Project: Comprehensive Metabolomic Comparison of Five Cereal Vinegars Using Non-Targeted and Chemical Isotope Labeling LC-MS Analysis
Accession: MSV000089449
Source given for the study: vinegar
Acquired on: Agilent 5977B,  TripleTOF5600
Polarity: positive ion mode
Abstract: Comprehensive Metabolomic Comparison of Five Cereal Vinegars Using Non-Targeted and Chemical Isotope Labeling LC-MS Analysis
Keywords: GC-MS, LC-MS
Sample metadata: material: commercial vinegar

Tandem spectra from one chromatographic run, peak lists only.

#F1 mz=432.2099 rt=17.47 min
83.0901/5
120.0850/7
126.0548/8
154.0459/5
222.0735/11
239.0974/4
293.2307/5
335.1686/10
388.1806/6
432.2094/100

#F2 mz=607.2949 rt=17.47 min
123.1162/16
187.1546/34
215.1486/29
233.1522/38
265.1833/56
283.1885/75
412.1232/20
412.1504/100
440.1435/72
607.2928/24

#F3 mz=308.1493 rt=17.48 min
94.0659/7
122.0604/26
123.0683/7
136.0761/22
178.1234/4
179.1296/18
190.1216/5
192.1375/16
262.2159/27
290.2111/100

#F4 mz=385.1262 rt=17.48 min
120.0789/23
176.0453/39
191.0703/100
231.0707/21
233.0737/14
307.1037/21
309.0675/24
335.0861/11
367.1752/30
370.0996/12

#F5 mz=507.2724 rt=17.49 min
86.0987/41
120.0755/42
120.0821/49
166.0836/65
234.1458/49
247.1235/60
257.1080/30
423.2070/52
423.2375/39
507.2794/100

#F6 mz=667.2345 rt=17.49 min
341.0164/9
440.1522/24
667.2292/100

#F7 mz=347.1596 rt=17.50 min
107.0845/37
126.0911/48
153.0915/29
154.0824/100
190.0765/26
201.1245/27
223.0669/57
283.1354/32
329.0784/35
347.1620/71

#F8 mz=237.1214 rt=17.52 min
78.0356/100
80.0517/16
91.0608/18
106.0281/21
132.9075/42
135.0569/17
173.1127/15
191.1189/53
195.9171/46
219.1521/57

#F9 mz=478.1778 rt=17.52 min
107.0473/25
120.0842/26
167.0738/100
181.0457/32
235.1166/55
246.0941/65
264.1023/29
356.1280/45
400.1390/48
460.2626/38

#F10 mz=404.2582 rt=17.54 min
69.0709/18
86.1002/10
95.0517/8
140.9205/7
151.0683/7
202.0844/16
217.0523/24
291.1875/38
302.1155/38
404.2563/100

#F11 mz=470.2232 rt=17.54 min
136.0784/4
153.9974/8
181.0589/9
210.0707/7
246.0984/5
264.0700/8
273.1936/11
322.1202/9
323.1576/47
470.2236/100

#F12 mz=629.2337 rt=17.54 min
155.0095/20
204.1067/12
315.1322/43
342.1028/60
403.1292/73
403.1546/24
583.2902/78
611.2529/100

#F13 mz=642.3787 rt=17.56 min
195.0804/3
295.1966/3
354.1133/2
461.2106/2
513.3443/9
642.3788/100

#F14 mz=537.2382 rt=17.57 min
147.0602/48
148.0703/32
281.0497/74
282.0500/100
326.9704/36
327.9677/32
371.0977/34
390.2091/52
416.0291/45
519.2952/40

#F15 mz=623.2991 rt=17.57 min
147.0481/33
213.1249/53
244.1320/28
297.0969/16
478.1850/59
493.2274/100
549.7704/84
605.2649/22

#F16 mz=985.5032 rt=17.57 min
258.1113/11
369.1346/18
376.2225/8
497.1731/10
497.1967/24
582.2891/13
610.2757/51
610.3104/10
723.3329/46
723.3727/100

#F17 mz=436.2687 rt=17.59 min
55.0567/6
83.0937/6
124.0398/100
149.0167/19
164.1061/9
271.1018/8
274.1021/12
309.1793/11
392.1461/10
418.1258/10

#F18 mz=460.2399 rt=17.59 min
72.0815/11
152.1013/28
154.1226/100
200.1101/51
229.0696/7
259.0726/14
368.1306/26
442.1893/9

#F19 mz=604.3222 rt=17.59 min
86.1000/33
120.0802/48
136.0767/69
265.1031/77
293.1153/71
299.1683/61
421.1802/97
516.2010/40
586.2593/100
604.3235/80

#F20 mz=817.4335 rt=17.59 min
70.0671/10
73.0662/8
217.1365/45
235.0786/37
450.2203/19
479.1877/17
479.2084/13
479.2294/20
480.2278/100
521.2654/24

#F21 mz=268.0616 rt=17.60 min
55.0572/7
70.9583/85
96.9637/28
113.9400/20
120.9713/100
172.9908/50
181.0863/39
224.0976/57

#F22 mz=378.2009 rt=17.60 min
81.0649/4
82.0674/2
134.0951/27
146.0576/8
219.1792/13
247.0834/4
304.1974/21
350.2045/100
360.1713/17
360.2088/21

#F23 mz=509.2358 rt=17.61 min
120.0832/3
213.1222/11
226.1240/5
237.0766/5
315.1228/12
363.1423/3
412.1477/2
412.1858/12
449.1668/2
509.2407/100

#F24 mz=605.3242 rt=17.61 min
86.0966/7
213.0404/5
293.1305/9
331.1734/6
333.1823/6
422.1857/14
474.1229/4
559.2546/16
605.3168/100

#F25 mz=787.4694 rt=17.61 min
183.1499/7
211.1388/12
438.2292/8
481.3084/5
509.3028/14
577.3560/7
622.3674/11
743.3041/5
751.2475/5
787.4720/100

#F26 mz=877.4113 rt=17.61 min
217.1340/20
262.1004/21
359.1776/21
489.2052/13
506.1910/14
506.2244/100
506.2555/14
616.3250/14
829.4553/15
859.2922/15

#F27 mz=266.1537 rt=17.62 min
86.0968/5
137.9963/8
139.0452/6
166.0583/4
167.0716/66
168.0780/14
175.1497/7
196.0746/100
231.1300/10
266.1521/86

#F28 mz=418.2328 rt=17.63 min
70.0663/42
86.0988/12
120.0793/6
128.1035/5
217.1275/4
252.1099/5
263.1346/100
355.1734/3
400.2303/9
401.1541/9

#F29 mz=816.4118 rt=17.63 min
217.1315/27
245.1201/14
316.1776/22
332.1628/16
382.1730/22
461.2087/11
479.2144/100
582.3318/43
669.3759/13
816.4197/18

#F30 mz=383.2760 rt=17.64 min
178.1181/6
189.0817/3
217.0605/11
237.0550/7
262.0626/6
309.1222/4
318.0475/17
365.0934/7
365.1122/7
383.2730/100
